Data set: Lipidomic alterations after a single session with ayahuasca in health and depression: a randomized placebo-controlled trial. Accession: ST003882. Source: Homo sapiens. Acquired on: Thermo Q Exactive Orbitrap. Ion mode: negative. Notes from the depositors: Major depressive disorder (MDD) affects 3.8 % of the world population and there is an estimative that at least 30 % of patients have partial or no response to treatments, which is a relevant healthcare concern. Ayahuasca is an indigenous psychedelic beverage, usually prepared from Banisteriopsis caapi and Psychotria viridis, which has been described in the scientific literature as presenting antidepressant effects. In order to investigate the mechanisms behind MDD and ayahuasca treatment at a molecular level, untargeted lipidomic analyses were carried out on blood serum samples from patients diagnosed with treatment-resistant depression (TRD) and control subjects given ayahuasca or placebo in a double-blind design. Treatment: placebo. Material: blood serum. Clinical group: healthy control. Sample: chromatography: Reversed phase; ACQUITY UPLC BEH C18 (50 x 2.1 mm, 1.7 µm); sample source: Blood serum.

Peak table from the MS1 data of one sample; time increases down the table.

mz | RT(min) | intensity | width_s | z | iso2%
271.228 | 8.89 | 1.1e5 | 4 | - | -
118.970 | 8.90 | 2.0e5 | 38 | - | -
361.187 | 8.90 | 1.8e5 | 7 | - | -
698.329 | 8.90 | 1.6e5 | 16 | - | -
366.270 | 8.90 | 1.5e5 | 49 | - | -
155.108 | 8.90 | 1.3e5 | 19 | - | -
604.253 | 8.91 | 3.1e5 | 15 | - | -
603.306 | 8.91 | 2.5e5 | 52 | - | -
463.328 | 8.91 | 2.3e5 | 34 | - | -
200.945 | 8.91 | 1.5e5 | 14 | - | -
336.910 | 8.91 | 1.5e5 | 13 | - | -
343.176 | 8.91 | 1.4e5 | 11 | - | -
375.203 | 8.91 | 1.4e5 | 6 | - | -
276.932 | 8.91 | 1.2e5 | 6 | - | -
186.114 | 8.91 | 9.0e4 | 7 | - | -
465.244 | 8.92 | 2.6e5 | 10 | - | -
359.171 | 8.92 | 1.9e5 | 10 | - | -
116.204 | 8.92 | 1.9e5 | 61 | - | -
203.029 | 8.92 | 1.8e5 | 17 | - | -
375.166 | 8.92 | 1.7e5 | 14 | - | -
148.970 | 8.92 | 1.5e5 | 26 | - | -
241.145 | 8.92 | 1.4e5 | 13 | - | -
287.911 | 8.92 | 9.7e4 | 7 | - | -
465.568 | 8.93 | 4.2e5 | 9 | - | -
465.032 | 8.93 | 4.1e5 | 12 | - | -
519.349 | 8.93 | 2.5e5 | 29 | - | -
855.592 | 8.93 | 2.1e5 | 36 | - | -
300.263 | 8.93 | 1.7e5 | 22 | - | -
616.273 | 8.93 | 1.7e5 | 16 | - | -
377.004 | 8.93 | 1.6e5 | 9 | - | -
112.982 | 8.93 | 1.6e5 | 19 | - | -
202.030 | 8.94 | 3.1e5 | 8 | - | -
298.157 | 8.94 | 2.1e5 | 57 | - | -
442.979 | 8.94 | 1.7e5 | 13 | - | -
433.316 | 8.94 | 1.6e5 | 17 | - | -
137.025 | 8.94 | 1.4e5 | 15 | - | -
125.097 | 8.94 | 1.2e5 | 8 | - | -
257.139 | 8.95 | 2.2e5 | 4 | - | -
176.981 | 8.95 | 1.5e5 | 11 | - | -
376.296 | 8.95 | 1.4e5 | 6 | - | -
225.150 | 8.95 | 8.7e4 | 6 | - | -
141.023 | 8.97 | 3.3e5 | 88 | - | -
476.985 | 8.97 | 2.1e5 | 13 | - | -
437.025 | 8.97 | 1.9e5 | 47 | - | -
217.088 | 8.97 | 1.9e5 | 57 | - | -
171.066 | 8.97 | 1.5e5 | 6 | - | -
299.186 | 8.97 | 1.4e5 | 7 | - | -
203.029 | 8.98 | 2.4e5 | 15 | - | -
567.224 | 8.98 | 2.0e5 | 9 | - | -
333.155 | 8.98 | 1.7e5 | 10 | - | -
285.207 | 8.98 | 1.6e5 | 7 | - | -
574.965 | 8.98 | 1.6e5 | 6 | - | -
694.302 | 8.98 | 1.5e5 | 7 | - | -
101.061 | 8.99 | 2.0e5 | 13 | - | -
200.174 | 8.99 | 1.8e5 | 29 | - | -
643.355 | 8.99 | 1.5e5 | 7 | - | -
199.134 | 8.99 | 1.4e5 | 7 | - | -
852.612 | 8.99 | 1.3e5 | 7 | - | -
311.902 | 8.99 | 1.2e5 | 6 | - | -
465.048 | 9.00 | 3.2e5 | 9 | - | -
194.989 | 9.00 | 1.6e5 | 17 | - | -
408.286 | 9.00 | 1.6e5 | 19 | - | -
159.979 | 9.00 | 1.5e5 | 7 | - | -
168.030 | 9.00 | 1.3e5 | 10 | - | -
480.325 | 9.02 | 4.5e5 | 78 | - | -
602.310 | 9.02 | 4.3e5 | 64 | - | -
141.024 | 9.02 | 2.7e5 | 9 | - | -
544.231 | 9.02 | 2.6e5 | 21 | - | -
287.045 | 9.02 | 1.9e5 | 16 | - | -
441.018 | 9.02 | 1.9e5 | 3 | - | -
146.969 | 9.02 | 1.8e5 | 17 | - | -
234.976 | 9.02 | 1.7e5 | 7 | - | -
257.103 | 9.02 | 1.5e5 | 11 | - | -
213.077 | 9.02 | 1.3e5 | 8 | - | -
547.296 | 9.03 | 4.3e5 | 24 | - | -
264.946 | 9.03 | 1.6e5 | 9 | - | -
227.129 | 9.03 | 1.6e5 | 9 | - | -
301.078 | 9.03 | 1.5e5 | 5 | - | -
245.997 | 9.03 | 1.5e5 | 7 | - | -
221.067 | 9.03 | 1.4e5 | 7 | - | -
155.108 | 9.03 | 1.1e5 | 5 | - | -
484.265 | 9.04 | 3.4e5 | 12 | - | -
495.344 | 9.04 | 3.3e5 | 8 | - | -
671.296 | 9.04 | 2.9e5 | 14 | - | -
135.045 | 9.04 | 2.4e5 | 9 | - | -
619.325 | 9.04 | 1.6e5 | 13 | - | -
221.999 | 9.04 | 1.6e5 | 12 | - | -
605.251 | 9.04 | 1.6e5 | 7 | - | -
557.300 | 9.05 | 4.4e5 | 88 | - | -
465.253 | 9.05 | 3.1e5 | 11 | - | -
116.328 | 9.05 | 2.6e5 | 59 | - | -
621.208 | 9.05 | 2.4e5 | 24 | - | -
359.171 | 9.05 | 2.3e5 | 11 | - | -
694.248 | 9.05 | 2.0e5 | 21 | 1 | -
116.579 | 9.05 | 1.7e5 | 55 | - | -
621.262 | 9.05 | 1.7e5 | 17 | - | -
291.008 | 9.05 | 1.6e5 | 6 | - | -
446.260 | 9.05 | 1.5e5 | 17 | - | -
403.233 | 9.05 | 1.2e5 | 8 | - | -
289.129 | 9.05 | 1.1e5 | 5 | - | -
183.033 | 9.06 | 2.0e5 | 16 | - | -
371.208 | 9.06 | 1.6e5 | 4 | - | -
132.868 | 9.06 | 1.5e5 | 6 | - | -
257.139 | 9.06 | 1.4e5 | 6 | - | -
454.292 | 9.08 | 4.2e5 | 30 | - | -
595.277 | 9.08 | 3.9e5 | 14 | - | -
525.309 | 9.08 | 3.1e5 | 32 | - | -
582.377 | 9.08 | 3.0e5 | 14 | - | -
445.268 | 9.08 | 2.6e5 | 20 | - | -
693.301 | 9.08 | 2.4e5 | 14 | - | -
647.511 | 9.08 | 2.0e5 | 14 | - | -
532.287 | 9.08 | 2.0e5 | 7 | - | -
216.917 | 9.08 | 1.9e5 | 36 | - | -
548.316 | 9.08 | 1.7e5 | 3 | - | -
173.082 | 9.08 | 1.6e5 | 8 | - | -
465.244 | 9.09 | 2.4e5 | 8 | - | -
377.003 | 9.09 | 1.3e5 | 11 | - | -
301.166 | 9.10 | 2.2e5 | 20 | - | -
274.962 | 9.10 | 2.2e5 | 52 | - | -
691.339 | 9.10 | 1.9e5 | 11 | - | -
509.316 | 9.10 | 1.6e5 | 16 | - | -
577.520 | 9.10 | 1.5e5 | 11 | - | -
621.299 | 9.11 | 2.4e5 | 93 | - | -
549.295 | 9.11 | 2.2e5 | 9 | - | -
101.061 | 9.11 | 1.8e5 | 52 | - | -
579.535 | 9.11 | 1.7e5 | 25 | - | -
476.985 | 9.11 | 1.5e5 | 3 | - | -
241.181 | 9.11 | 1.4e5 | 22 | - | -
125.097 | 9.11 | 1.3e5 | 5 | - | -
255.124 | 9.11 | 1.1e5 | 7 | - | -
339.327 | 9.12 | 4.5e5 | 28 | - | -
202.029 | 9.12 | 3.3e5 | 6 | - | -
715.286 | 9.12 | 2.6e5 | 16 | - | -
616.272 | 9.12 | 2.2e5 | 12 | - | -
364.985 | 9.12 | 1.8e5 | 6 | - | -
301.011 | 9.12 | 1.8e5 | 14 | - | -
585.277 | 9.12 | 1.7e5 | 8 | - | -
196.994 | 9.12 | 1.5e5 | 11 | - | -
116.453 | 9.12 | 1.3e5 | 73 | - | -
159.979 | 9.12 | 1.2e5 | 4 | - | -
141.011 | 9.13 | 2.7e5 | 14 | - | -
548.258 | 9.13 | 2.5e5 | 33 | - | -
360.017 | 9.13 | 2.4e5 | 26 | - | -
248.080 | 9.13 | 1.9e5 | 9 | - | -
113.061 | 9.13 | 1.6e5 | 4 | - | -
255.949 | 9.13 | 1.5e5 | 4 | - | -
157.051 | 9.13 | 1.4e5 | 8 | - | -
327.145 | 9.13 | 1.1e5 | 4 | - | -
132.923 | 9.13 | 1.1e5 | 8 | - | -
465.567 | 9.15 | 3.4e5 | 11 | - | -
787.597 | 9.15 | 2.7e5 | 16 | - | -
637.306 | 9.15 | 2.3e5 | 28 | - | -
283.192 | 9.15 | 1.6e5 | 23 | - | -
359.208 | 9.15 | 1.6e5 | 6 | - | -
392.905 | 9.15 | 1.5e5 | 9 | - | -
299.186 | 9.15 | 1.3e5 | 10 | - | -
112.982 | 9.15 | 1.3e5 | 4 | - | -
118.041 | 9.15 | 1.0e5 | 7 | - | -
586.334 | 9.16 | 2.7e5 | 39 | - | -
517.280 | 9.16 | 1.8e5 | 7 | - | -
343.176 | 9.16 | 1.4e5 | 14 | - | -
245.103 | 9.16 | 1.1e5 | 9 | - | -
116.080 | 9.16 | 1.0e5 | 4 | - | -
345.155 | 9.17 | 1.6e5 | 11 | - | -
495.318 | 9.17 | 1.5e5 | 6 | - | -
379.252 | 9.17 | 1.2e5 | 3 | - | -
271.191 | 9.17 | 1.1e5 | 4 | - | -
228.045 | 9.18 | 2.7e5 | 16 | - | -
946.579 | 9.18 | 1.7e5 | 21 | - | -
677.291 | 9.18 | 1.3e5 | 5 | - | -
197.309 | 9.18 | 1.3e5 | 18 | - | -
268.902 | 9.18 | 1.3e5 | 4 | - | -
842.591 | 9.20 | 2.1e5 | 4 | - | -
387.330 | 9.20 | 2.0e5 | 7 | - | -
561.325 | 9.20 | 1.9e5 | 11 | - | -
156.998 | 9.20 | 1.6e5 | 53 | - | -
203.030 | 9.20 | 1.6e5 | 9 | - | -
441.018 | 9.21 | 2.4e5 | 12 | - | -
302.999 | 9.21 | 1.7e5 | 15 | - | -
375.203 | 9.21 | 1.3e5 | 6 | - | -
234.158 | 9.22 | 2.2e5 | 47 | - | -
243.160 | 9.22 | 1.7e5 | 16 | - | -
173.118 | 9.22 | 1.6e5 | 33 | - | -
217.108 | 9.22 | 1.5e5 | 10 | - | -
269.013 | 9.22 | 1.4e5 | 14 | - | -
127.076 | 9.22 | 1.4e5 | 6 | - | -
445.243 | 9.22 | 1.3e5 | 6 | - | -
715.286 | 9.23 | 2.0e5 | 21 | - | -
141.092 | 9.23 | 1.4e5 | 6 | - | -
767.286 | 9.23 | 1.3e5 | 9 | - | -
216.994 | 9.24 | 4.0e5 | 6 | - | -
465.047 | 9.24 | 2.8e5 | 9 | - | -
801.263 | 9.24 | 1.7e5 | 9 | - | -
868.607 | 9.26 | 1.9e5 | 37 | - | -
442.979 | 9.26 | 1.8e5 | 8 | - | -
209.004 | 9.26 | 1.1e5 | 5 | - | -
403.271 | 9.26 | 1.0e5 | 4 | - | -
162.020 | 9.26 | 9.6e4 | 4 | - | -
863.565 | 9.27 | 1.9e5 | 5 | - | -
211.134 | 9.27 | 1.6e5 | 21 | - | -
850.560 | 9.27 | 1.3e5 | 6 | - | -
314.915 | 9.27 | 1.2e5 | 8 | - | -
427.235 | 9.27 | 1.0e5 | 4 | - | -
639.569 | 9.28 | 3.7e5 | 10 | - | -
381.374 | 9.28 | 2.9e5 | 27 | - | -
227.165 | 9.28 | 2.2e5 | 37 | - | -
313.129 | 9.28 | 1.5e5 | 9 | - | -
379.252 | 9.28 | 1.4e5 | 8 | - | -
698.329 | 9.28 | 1.4e5 | 8 | - | -
328.959 | 9.28 | 1.3e5 | 7 | - | -
225.113 | 9.28 | 1.1e5 | 3 | - | -
116.080 | 9.28 | 9.8e4 | 6 | - | -
371.171 | 9.29 | 1.7e5 | 4 | - | -
429.212 | 9.29 | 1.3e5 | 5 | - | -
567.225 | 9.29 | 1.3e5 | 4 | - | -
694.248 | 9.29 | 1.2e5 | 5 | - | -
283.155 | 9.29 | 1.1e5 | 6 | - | -
116.453 | 9.29 | 9.8e4 | 9 | - | -
433.316 | 9.30 | 1.6e5 | 12 | - | -
747.330 | 9.30 | 1.3e5 | 4 | - | -
509.315 | 9.30 | 1.3e5 | 19 | - | -
315.181 | 9.30 | 1.1e5 | 6 | - | -
588.307 | 9.31 | 2.0e5 | 24 | - | -
264.946 | 9.31 | 1.4e5 | 29 | - | -
301.078 | 9.31 | 1.4e5 | 7 | - | -
473.281 | 9.31 | 1.1e5 | 4 | - | -
642.543 | 9.33 | 1.9e5 | 11 | - | -
156.981 | 9.33 | 1.6e5 | 22 | - | -
200.174 | 9.33 | 1.3e5 | 15 | - | -
492.962 | 9.33 | 1.2e5 | 4 | - | -
227.129 | 9.34 | 1.8e5 | 7 | - | -
126.905 | 9.34 | 1.6e5 | 63 | - | -
356.965 | 9.34 | 1.5e5 | 21 | - | -
385.188 | 9.34 | 1.5e5 | 4 | - | -
282.252 | 9.34 | 1.4e5 | 7 | - | -
496.341 | 9.34 | 1.3e5 | 14 | - | -
298.247 | 9.34 | 1.1e5 | 4 | - | -
344.999 | 9.34 | 9.5e4 | 7 | - | -
216.994 | 9.35 | 3.7e5 | 14 | - | -
132.868 | 9.35 | 1.8e5 | 57 | - | -
658.373 | 9.35 | 1.4e5 | 5 | - | -
156.005 | 9.35 | 1.4e5 | 10 | - | -
173.046 | 9.35 | 1.4e5 | 11 | - | -
363.042 | 9.35 | 1.3e5 | 7 | - | -
743.295 | 9.35 | 1.1e5 | 6 | - | -
187.134 | 9.35 | 1.1e5 | 3 | - | -
693.301 | 9.35 | 1.1e5 | 4 | - | -
333.156 | 9.35 | 1.0e5 | 14 | - | -
640.571 | 9.36 | 1.5e5 | 12 | - | -
259.119 | 9.36 | 1.4e5 | 14 | - | -
358.946 | 9.36 | 1.3e5 | 3 | - | -
217.108 | 9.36 | 1.3e5 | 12 | - | -
227.092 | 9.36 | 1.1e5 | 11 | - | -
134.865 | 9.36 | 1.1e5 | 6 | - | -
692.337 | 9.36 | 1.0e5 | 4 | - | -
489.269 | 9.36 | 9.9e4 | 9 | - | -
869.609 | 9.36 | 8.2e4 | 4 | - | -
217.014 | 9.37 | 4.0e5 | 14 | - | -
311.223 | 9.37 | 1.1e5 | 6 | - | -
215.165 | 9.37 | 9.7e4 | 6 | - | -
336.910 | 9.39 | 1.9e5 | 19 | - | -
126.987 | 9.39 | 1.8e5 | 7 | - | -
211.134 | 9.39 | 1.5e5 | 32 | - | -
216.004 | 9.39 | 1.4e5 | 9 | - | -
375.203 | 9.39 | 1.4e5 | 9 | - | -
245.997 | 9.39 | 1.3e5 | 7 | - | -
176.981 | 9.40 | 1.8e5 | 10 | - | -
475.254 | 9.40 | 1.5e5 | 10 | - | -
479.305 | 9.40 | 1.5e5 | 9 | - | -
389.182 | 9.40 | 1.5e5 | 23 | - | -
209.934 | 9.40 | 1.3e5 | 10 | - | -
535.386 | 9.40 | 1.3e5 | 23 | - | -
327.254 | 9.40 | 1.3e5 | 4 | - | -
149.009 | 9.40 | 1.2e5 | 5 | - | -
255.124 | 9.40 | 1.2e5 | 11 | - | -
465.234 | 9.40 | 9.8e4 | 9 | - | -
465.034 | 9.41 | 1.7e5 | 9 | - | -
377.004 | 9.41 | 1.5e5 | 14 | - | -
267.233 | 9.41 | 1.5e5 | 11 | - | -
375.166 | 9.41 | 1.4e5 | 12 | - | -
311.902 | 9.41 | 1.4e5 | 6 | - | -
345.228 | 9.41 | 1.3e5 | 5 | - | -
387.330 | 9.41 | 1.3e5 | 10 | - | -
213.015 | 9.41 | 1.3e5 | 9 | - | -
194.928 | 9.41 | 1.2e5 | 25 | - | -
209.004 | 9.41 | 1.1e5 | 6 | - | -
137.027 | 9.42 | 3.8e5 | 8 | - | -
300.263 | 9.42 | 1.5e5 | 24 | - | -
341.196 | 9.42 | 1.4e5 | 11 | - | -
517.279 | 9.42 | 1.4e5 | 8 | - | -
127.040 | 9.42 | 1.3e5 | 13 | - | -
361.186 | 9.42 | 9.8e4 | 4 | - | -
482.298 | 9.42 | 9.6e4 | 5 | - | -
405.213 | 9.42 | 9.4e4 | 6 | - | -
141.011 | 9.43 | 2.3e5 | 9 | - | -
113.061 | 9.43 | 1.7e5 | 22 | - | -
331.176 | 9.43 | 1.5e5 | 15 | - | -
276.931 | 9.43 | 1.3e5 | 8 | - | -
354.014 | 9.43 | 1.3e5 | 12 | - | -
403.197 | 9.43 | 1.2e5 | 10 | - | -
519.349 | 9.43 | 1.0e5 | 3 | - | -
157.036 | 9.43 | 8.5e4 | 4 | - | -
473.384 | 9.45 | 2.0e5 | 6 | - | -
268.901 | 9.45 | 1.8e5 | 10 | - | -
378.985 | 9.45 | 1.4e5 | 11 | - | -
412.951 | 9.45 | 1.2e5 | 8 | - | -
490.872 | 9.45 | 1.1e5 | 8 | - | -
270.252 | 9.45 | 1.1e5 | 6 | - | -
541.347 | 9.46 | 2.4e5 | 24 | - | -
123.902 | 9.46 | 1.8e5 | 21 | - | -
204.026 | 9.46 | 1.4e5 | 39 | - | -
183.005 | 9.46 | 9.8e4 | 9 | - | -
336.952 | 9.46 | 9.4e4 | 5 | - | -
512.328 | 9.46 | 9.2e4 | 13 | - | -
479.375 | 9.47 | 1.7e5 | 9 | - | -
415.198 | 9.47 | 1.1e5 | 5 | - | -
563.282 | 9.48 | 1.8e5 | 9 | - | -
125.097 | 9.48 | 1.8e5 | 32 | - | -
449.098 | 9.48 | 1.6e5 | 16 | - | -
317.197 | 9.48 | 1.6e5 | 19 | - | -
776.615 | 9.48 | 1.6e5 | 12 | - | -
269.013 | 9.48 | 1.3e5 | 27 | - | -
690.561 | 9.48 | 1.3e5 | 6 | - | -
283.155 | 9.48 | 1.3e5 | 6 | - | -
803.262 | 9.48 | 1.3e5 | 5 | - | -
269.140 | 9.48 | 1.1e5 | 11 | - | -
162.020 | 9.48 | 9.9e4 | 5 | - | -
183.103 | 9.49 | 2.6e5 | 12 | - | -
196.994 | 9.49 | 1.7e5 | 47 | - | -
665.583 | 9.49 | 1.6e5 | 8 | - | -
532.981 | 9.49 | 1.4e5 | 13 | - | -
429.213 | 9.49 | 1.2e5 | 22 | - | -
216.985 | 9.49 | 1.0e5 | 22 | - | -
893.611 | 9.51 | 3.5e5 | 33 | - | -
801.263 | 9.51 | 1.7e5 | 19 | - | -
558.302 | 9.51 | 1.6e5 | 19 | - | -
545.015 | 9.51 | 1.5e5 | 7 | - | -
257.052 | 9.51 | 1.3e5 | 8 | - | -
219.999 | 9.51 | 1.2e5 | 6 | - | -
301.202 | 9.51 | 1.0e5 | 7 | - | -
271.192 | 9.51 | 9.0e4 | 6 | - | -
390.914 | 9.52 | 1.7e5 | 30 | - | -
243.160 | 9.52 | 1.4e5 | 13 | - | -
225.113 | 9.52 | 1.4e5 | 7 | - | -
411.348 | 9.52 | 1.3e5 | 6 | - | -
173.082 | 9.52 | 1.3e5 | 8 | - | -
267.233 | 9.52 | 1.1e5 | 4 | - | -
421.291 | 9.52 | 1.0e5 | 4 | - | -
285.271 | 9.53 | 1.7e5 | 16 | - | -
200.945 | 9.53 | 1.7e5 | 14 | - | -
408.870 | 9.53 | 1.4e5 | 17 | - | -
173.045 | 9.53 | 1.3e5 | 28 | - | -
275.150 | 9.53 | 1.2e5 | 4 | - | -
287.912 | 9.53 | 1.0e5 | 4 | - | -
494.899 | 9.53 | 8.9e4 | 6 | - | -
870.623 | 9.54 | 3.2e5 | 29 | - | -
497.316 | 9.54 | 3.1e5 | 58 | - | -
173.118 | 9.54 | 1.4e5 | 9 | - | -
894.614 | 9.54 | 1.2e5 | 6 | - | -
159.103 | 9.54 | 1.1e5 | 4 | - | -
301.129 | 9.54 | 1.1e5 | 6 | - | -
221.066 | 9.55 | 1.8e5 | 39 | - | -
492.247 | 9.55 | 1.4e5 | 6 | - | -
122.033 | 9.55 | 1.0e5 | 11 | - | -
403.233 | 9.55 | 1.0e5 | 10 | - | -
920.631 | 9.57 | 1.7e5 | 5 | - | -
278.001 | 9.57 | 1.4e5 | 9 | - | -
301.011 | 9.57 | 1.4e5 | 22 | - | -
259.119 | 9.57 | 1.4e5 | 17 | - | -
134.865 | 9.57 | 1.1e5 | 8 | - | -
157.036 | 9.57 | 1.0e5 | 7 | - | -
361.187 | 9.57 | 9.7e4 | 4 | - | -
216.919 | 9.58 | 2.0e5 | 11 | - | -
465.042 | 9.58 | 1.2e5 | 10 | - | -
363.042 | 9.58 | 1.2e5 | 7 | - | -
209.004 | 9.58 | 1.1e5 | 7 | - | -
457.245 | 9.58 | 1.0e5 | 5 | - | -
359.208 | 9.59 | 1.2e5 | 28 | - | -
309.032 | 9.59 | 1.1e5 | 9 | - | -
209.934 | 9.59 | 8.9e4 | 16 | - | -
141.011 | 9.60 | 2.3e5 | 11 | - | -
298.247 | 9.60 | 1.3e5 | 12 | - | -
169.017 | 9.61 | 1.3e5 | 15 | - | -
378.985 | 9.61 | 1.3e5 | 9 | - | -
579.535 | 9.61 | 1.3e5 | 15 | - | -
183.005 | 9.61 | 1.3e5 | 6 | - | -
364.889 | 9.63 | 1.7e5 | 28 | - | -
371.171 | 9.63 | 1.2e5 | 20 | - | -
333.155 | 9.63 | 1.1e5 | 8 | - | -
314.915 | 9.63 | 8.3e4 | 6 | - | -
141.023 | 9.64 | 2.2e5 | 8 | - | -
433.317 | 9.65 | 1.1e5 | 7 | - | -
327.254 | 9.65 | 1.1e5 | 14 | - | -
221.999 | 9.65 | 1.1e5 | 19 | - | -
445.243 | 9.66 | 1.3e5 | 20 | - | -
171.020 | 9.66 | 8.7e4 | 6 | - | -
141.011 | 9.67 | 2.6e5 | 6 | - | -
276.931 | 9.67 | 1.5e5 | 16 | - | -
778.588 | 9.67 | 9.3e4 | 7 | - | -
145.087 | 9.67 | 9.0e4 | 8 | - | -
